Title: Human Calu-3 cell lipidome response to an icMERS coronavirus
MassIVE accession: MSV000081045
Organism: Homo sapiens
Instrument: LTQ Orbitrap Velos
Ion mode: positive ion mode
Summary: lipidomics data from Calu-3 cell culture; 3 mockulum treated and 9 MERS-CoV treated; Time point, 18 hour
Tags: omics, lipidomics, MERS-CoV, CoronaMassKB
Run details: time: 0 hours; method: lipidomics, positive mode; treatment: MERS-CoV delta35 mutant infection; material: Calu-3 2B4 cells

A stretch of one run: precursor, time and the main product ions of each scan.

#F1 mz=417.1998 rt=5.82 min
strong (>30%): 381.270 399.245
medium (5-30%): 373.101 400.300 332.274 359.383 126.137 128.932 343.314 382.282 253.296 409.009 197.106 302.335 357.224 372.346 350.434 329.340

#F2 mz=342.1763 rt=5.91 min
strong (>30%): 324.333 325.307 281.199 195.144 282.142 296.368
medium (5-30%): 279.115 225.215 270.101 91.064 297.276 254.296 142.871 304.237 256.235 175.108 333.409 92.123

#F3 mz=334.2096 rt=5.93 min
strong (>30%): 316.232
medium (5-30%): 251.180 317.199 250.132 260.200 293.226 233.207
weak (<5%): 274.236 315.363 215.204 289.192 302.251 253.200 115.968 292.224 288.321 276.123 178.185

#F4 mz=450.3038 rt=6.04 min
strong (>30%): 392.272
medium (5-30%): 432.287 433.250 391.250 311.140 415.218 393.308
weak (<5%): 374.314 390.217 407.309 292.242 377.283 394.171 404.299 387.286 365.149 201.133 399.092

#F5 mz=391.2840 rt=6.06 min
strong (>30%): 373.313 289.197
medium (5-30%): 307.246 148.959 279.206
weak (<5%): 167.095 374.313 113.098 71.014 185.089 292.263 261.144 331.191 333.112

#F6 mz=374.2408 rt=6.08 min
strong (>30%): 356.381 357.239 291.240 292.247 289.332
medium (5-30%): 314.233 290.176 338.234 300.070 271.216 315.205 167.950 292.953 140.111 235.067 342.230 203.104 366.427

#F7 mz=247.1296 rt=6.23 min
strong (>30%): 219.151 229.157 149.017 201.100
medium (5-30%): 205.172 187.069 189.110 135.041 173.138 125.059 151.105 203.193 163.135 177.171 191.162
weak (<5%): 121.145 230.243 124.115

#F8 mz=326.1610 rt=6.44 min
strong (>30%): 308.213 309.240 243.029 219.164 298.276 281.282
medium (5-30%): 290.186 291.243 267.214 294.212 251.122 280.194 268.243 123.131 266.218 242.216 307.337 263.139

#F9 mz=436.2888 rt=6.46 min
strong (>30%): 419.357 373.270 418.489
medium (5-30%): 392.240 378.383 391.432 401.283 352.197 372.337 377.264 209.178 375.781 389.268 427.995 379.434
weak (<5%): 351.126 262.050 277.254

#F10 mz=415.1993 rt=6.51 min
strong (>30%): 415.200
weak (<5%): 283.187 341.229 225.145 384.225

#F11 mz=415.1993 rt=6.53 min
strong (>30%): 415.196
medium (5-30%): 355.258 283.140 397.352
weak (<5%): 341.335 398.242 357.185 255.177 337.329 230.053 225.268 181.159 229.032 297.228 299.240 327.190 329.975 396.284

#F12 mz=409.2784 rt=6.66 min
strong (>30%): 392.323
medium (5-30%): 391.278 409.277 293.215 349.330
weak (<5%): 292.305 351.302 333.347 364.351 335.231 361.185 400.382 325.190 277.219 279.179 321.362 350.183 363.314

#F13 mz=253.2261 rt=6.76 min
strong (>30%): 235.125
medium (5-30%): 217.128 225.254 195.087 193.066 210.993 148.937 123.054 175.107 164.093 236.179 207.109 179.080 177.070 219.132
weak (<5%): 189.202 191.074 196.224

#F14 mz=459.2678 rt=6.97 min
strong (>30%): 403.245 309.255 441.360 442.232
medium (5-30%): 360.264 385.246 371.245 415.445 376.866 401.368 399.072 310.268 423.212 450.266 448.151 400.350 440.485 372.163

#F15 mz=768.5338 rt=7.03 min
strong (>30%): 670.469 465.233 485.201 463.225 372.743 97.011 620.720
medium (5-30%): 156.832 228.802 137.831 160.953 191.774

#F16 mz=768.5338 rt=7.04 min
strong (>30%): 670.695 768.529 485.378 465.374 393.352 627.724
medium (5-30%): 751.537 750.438 723.886 726.663 733.265 683.298 709.141 724.988 487.376 706.980 725.635 740.350

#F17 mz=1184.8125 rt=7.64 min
strong (>30%): 1097.623 1167.393 1142.993 1153.772 1174.487 1101.378 1042.195
medium (5-30%): 1015.001 798.269 938.771 1067.653 878.550 1056.413 1148.495 443.287 1087.278 636.335 1006.246

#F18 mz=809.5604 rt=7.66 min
strong (>30%): 434.336
medium (5-30%): 723.723 712.733 603.738 208.018 791.747 751.606 746.883 416.072 625.699 526.367 767.330 711.685 532.450 435.257 749.981 433.304 760.568

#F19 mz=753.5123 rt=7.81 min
strong (>30%): 377.253 378.246 376.232

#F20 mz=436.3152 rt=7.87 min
strong (>30%): 377.316 418.346 419.243 376.421
medium (5-30%): 378.321 436.310 351.059 427.486 400.351 355.266 165.008 404.300 322.189
weak (<5%): 390.359 362.424 316.201 266.241 209.216

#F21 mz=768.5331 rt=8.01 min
strong (>30%): 393.359 751.672 376.374 670.757
medium (5-30%): 465.302 746.553 583.555 749.670 708.786 737.285 503.288 470.416 620.436 710.471 726.294 683.245 750.480 485.409

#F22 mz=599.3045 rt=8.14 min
strong (>30%): 224.129 538.910 581.362 383.307 582.262 541.232 590.976 591.618 410.378 572.948
medium (5-30%): 514.031 555.672 207.103 481.332 567.387 564.196 543.285 311.101

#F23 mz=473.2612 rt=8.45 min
strong (>30%): 374.390 413.120 456.443 415.280 464.973 454.754 463.935 269.305 376.409 417.496 97.066 175.144
medium (5-30%): 388.255 426.711 414.071 353.967 429.171 355.023

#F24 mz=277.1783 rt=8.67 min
strong (>30%): 149.059 109.101 277.177 221.117 217.158
medium (5-30%): 259.169 137.096 215.142 135.080 189.127 93.069 95.085 121.028 201.127 203.106 177.091
weak (<5%): 175.111 217.120

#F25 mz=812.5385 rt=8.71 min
strong (>30%): 627.641
medium (5-30%): 605.685 207.971 725.591 714.738
weak (<5%): 715.835 795.249 341.360 628.633 726.485 645.752 752.626

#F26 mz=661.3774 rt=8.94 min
strong (>30%): 644.550 643.480 635.164 617.796 321.231 573.446
medium (5-30%): 652.877 521.413 630.986 599.383 265.259 603.238 522.596 295.207 582.403 545.427 602.091 589.555

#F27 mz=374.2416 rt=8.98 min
strong (>30%): 357.195 356.262 318.286
medium (5-30%): 290.180 330.368 289.203 339.240 332.307 317.282 333.156 314.387 188.030 315.174 260.101 277.179 338.065 280.201 312.328

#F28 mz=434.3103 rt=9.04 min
strong (>30%): 376.258
medium (5-30%): 350.244 416.290 417.238 333.141 434.309 98.983 216.062 270.786 305.154

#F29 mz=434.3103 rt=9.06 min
strong (>30%): 416.278 417.245 376.374
medium (5-30%): 322.924 321.103 333.266 323.994 335.234 390.093 361.326 375.167 265.304 374.200 349.091 399.386 325.049 377.303 210.954

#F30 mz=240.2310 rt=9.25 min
strong (>30%): 222.098 181.021
medium (5-30%): 223.233 100.043 182.090 196.135 184.232 163.187 169.056 199.036 123.141 198.147 124.153 204.243 104.946 153.076 134.095 212.158
